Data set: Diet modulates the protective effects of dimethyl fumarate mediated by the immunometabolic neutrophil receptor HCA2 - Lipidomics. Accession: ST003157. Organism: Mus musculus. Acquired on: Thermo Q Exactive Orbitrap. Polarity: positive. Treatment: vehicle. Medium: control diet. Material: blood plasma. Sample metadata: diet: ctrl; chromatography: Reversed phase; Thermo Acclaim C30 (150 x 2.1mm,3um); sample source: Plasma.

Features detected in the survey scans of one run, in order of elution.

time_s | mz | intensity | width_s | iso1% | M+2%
450 | 623.5018 | 3.8e6 | 11 | 49 | 13
450 | 727.5731 | 2.5e6 | 16 | 46 | 16
450 | 900.5573 | 1.7e6 | 11 | 43 | 25
450 | 905.5137 | 1.3e6 | 14 | 49 | -
450 | 927.4940 | 1.0e6 | 11 | - | -
450 | 884.5357 | 6.1e5 | 14 | 38 | -
450 | 848.5749 | 5.8e5 | 21 | 47 | -
450 | 445.3661 | 4.7e5 | 23 | - | -
450 | 1474.8374 | 4.6e5 | 9 | - | -
450 | 1532.0621 | 3.8e5 | 9 | - | -
450 | 839.5498 | 3.5e5 | 14 | - | -
450 | 810.5942 | 3.3e5 | 15 | - | -
450 | 770.5310 | 3.0e5 | 9 | - | -
450 | 1063.4741 | 2.2e5 | 25 | - | -
450 | 828.6041 | 1.8e5 | 15 | - | -
452 | 738.6450 | 3.6e5 | 9 | 51 | -
452 | 762.5411 | 3.3e5 | 9 | - | -
452 | 643.5281 | 1.9e5 | 9 | - | -
455 | 883.5298 | 6.3e5 | 14 | - | -
455 | 862.4920 | 2.4e5 | 18 | - | -
455 | 743.4604 | 2.0e5 | 16 | - | -
457 | 711.5392 | 8.2e6 | 13 | 37 | 11
457 | 721.5836 | 4.5e6 | 13 | 34 | 12
457 | 794.5076 | 2.7e6 | 16 | 52 | -
457 | 790.5724 | 1.8e6 | 15 | 60 | -
457 | 1227.7517 | 1.4e6 | 9 | - | -
457 | 914.5048 | 1.3e6 | 13 | 57 | -
457 | 743.5673 | 1.2e6 | 13 | 54 | -
457 | 863.5085 | 1.0e6 | 16 | 64 | -
457 | 982.4954 | 7.4e5 | 13 | - | -
457 | 815.5984 | 5.9e5 | 16 | - | -
457 | 809.6813 | 5.4e5 | 9 | 63 | -
457 | 812.5556 | 5.1e5 | 6 | - | -
459 | 1534.0771 | 5.2e6 | 14 | 111 | -
459 | 814.5326 | 3.8e6 | 13 | 54 | -
459 | 756.4804 | 3.0e6 | 22 | 45 | -
459 | 1467.0860 | 1.2e6 | 11 | - | -
459 | 1249.7348 | 1.0e6 | 13 | - | -
459 | 1602.0677 | 9.4e5 | 24 | 107 | -
459 | 1571.0802 | 9.1e5 | 11 | - | -
459 | 836.4928 | 8.9e5 | 16 | 45 | -
459 | 1156.8083 | 8.9e5 | 11 | 117 | -
459 | 719.4592 | 7.0e5 | 32 | - | -
459 | 1445.1029 | 6.8e5 | 11 | - | -
459 | 649.5160 | 5.5e5 | 13 | - | -
459 | 647.5022 | 2.7e5 | 13 | - | -
462 | 1512.0964 | 4.8e6 | 17 | 95 | 46
462 | 844.5208 | 3.4e6 | 15 | 65 | -
462 | 1206.3195 | 2.4e6 | 15 | 152 | -
462 | 738.5034 | 2.2e6 | 12 | - | -
462 | 788.5192 | 2.2e6 | 14 | 55 | -
462 | 1231.3311 | 1.8e6 | 10 | 122 | -
462 | 1181.3135 | 1.8e6 | 17 | 165 | -
462 | 1652.0772 | 1.7e6 | 12 | 128 | -
462 | 964.5209 | 1.4e6 | 17 | 47 | -
462 | 804.0416 | 1.3e6 | 18 | - | -
462 | 1584.5962 | 1.1e6 | 16 | 131 | -
462 | 913.5249 | 1.0e6 | 14 | - | -
462 | 1215.8085 | 1.0e6 | 12 | - | -
462 | 1549.0992 | 9.6e5 | 17 | - | -
462 | 1620.0941 | 9.6e5 | 37 | - | -
462 | 886.5064 | 9.4e5 | 9 | 64 | -
462 | 840.5879 | 8.7e5 | 14 | - | -
462 | 597.4845 | 8.0e5 | 12 | - | -
462 | 793.0524 | 6.9e5 | 31 | - | -
462 | 910.5497 | 6.6e5 | 14 | - | -
462 | 1559.5880 | 6.5e5 | 20 | - | -
462 | 1594.0792 | 6.1e5 | 14 | - | -
462 | 1658.1045 | 5.9e5 | 14 | 124 | -
462 | 981.1805 | 5.4e5 | 14 | - | -
462 | 1544.0643 | 4.8e5 | 16 | - | -
462 | 767.5407 | 4.7e5 | 14 | - | -
462 | 1205.3163 | 4.7e5 | 17 | - | -
466 | 734.5744 | 2.7e6 | 13 | - | -
466 | 806.4660 | 1.5e6 | 13 | - | -
466 | 1598.1045 | 1.3e6 | 26 | 81 | -
466 | 1193.3118 | 1.3e6 | 13 | 104 | -
466 | 1676.0798 | 7.7e5 | 33 | 89 | -
466 | 1596.0833 | 7.4e5 | 13 | 91 | -
466 | 1605.0788 | 6.7e5 | 18 | 55 | -
466 | 865.6164 | 6.5e5 | 13 | - | -
466 | 1626.0661 | 5.2e5 | 16 | - | -
466 | 1168.3023 | 4.9e5 | 14 | 134 | -
466 | 859.5919 | 4.3e5 | 16 | - | -
469 | 1536.0913 | 4.7e6 | 20 | 78 | -
469 | 1608.0927 | 4.5e6 | 18 | 107 | 108
469 | 1558.0767 | 3.0e6 | 22 | 100 | -
469 | 840.5482 | 1.8e6 | 13 | - | -
469 | 1709.0528 | 1.4e6 | 13 | - | -
469 | 764.5567 | 1.4e6 | 13 | 56 | -
469 | 1582.0768 | 1.2e6 | 34 | 109 | -
469 | 1683.0384 | 1.2e6 | 19 | - | -
469 | 1180.8092 | 7.6e5 | 17 | - | -
469 | 816.0410 | 5.7e5 | 13 | - | -
469 | 1218.3224 | 5.7e5 | 27 | 219 | -
472 | 903.4948 | 4.4e6 | 13 | - | -
472 | 1639.0697 | 2.5e6 | 13 | 86 | -
472 | 1718.0537 | 2.3e6 | 10 | - | -
472 | 741.5515 | 1.8e6 | 9 | - | -
472 | 1763.0170 | 1.6e6 | 10 | 62 | -
